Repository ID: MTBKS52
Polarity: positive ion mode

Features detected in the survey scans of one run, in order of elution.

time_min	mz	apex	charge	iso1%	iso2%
17.78	506.442	2.4e1	-	-	-
17.78	507.440	2.0e1	-	-	-
17.79	679.618	5.6e1	-	-	-
17.79	587.484	4.6e1	-	-	-
17.82	101.015	2.3e1	-	-	-
17.83	117.963	5.3e1	-	-	-
17.83	137.969	4.6e1	-	-	-
17.83	244.883	4.5e1	-	-	-
17.83	486.783	3.9e1	-	-	-
17.83	358.799	5.2e1	-	-	-
17.83	124.963	3.2e1	-	-	-
17.84	169.977	5.7e1	-	-	-
17.84	425.740	4.6e1	-	-	-
17.84	139.473	1.7e1	-	-	-
17.86	130.012	3.4e1	-	-	-
17.86	126.971	3.4e1	-	-	-
17.86	163.990	2.3e1	-	-	-
17.87	166.983	2.0e1	-	-	-
17.87	155.978	2.0e1	-	-	-
17.88	458.717	3.6e1	-	-	-
17.88	351.823	1.6e1	-	-	-
17.88	174.952	3.6e1	-	-	-
17.88	480.673	1.6e1	-	-	-
17.88	441.715	1.6e1	-	-	-
17.88	476.704	1.2e1	-	-	-
17.89	217.860	1.9e1	-	-	-
17.90	172.959	4.5e1	-	-	-
17.90	294.851	2.3e1	-	-	-
17.90	178.995	1.4e1	-	-	-
17.91	420.774	3.2e1	-	-	-
17.91	108.969	1.6e1	-	-	-
17.91	236.932	1.0e1	-	-	-
17.91	102.514	7.0e0	-	-	-
17.92	275.880	4.7e1	-	-	-
17.92	129.959	1.6e1	-	-	-
17.93	156.970	4.6e1	-	-	-
17.93	137.993	2.1e1	-	-	-
17.94	363.774	3.2e1	-	-	-
17.94	127.461	1.4e1	-	-	-
17.94	112.964	5.6e1	-	-	-
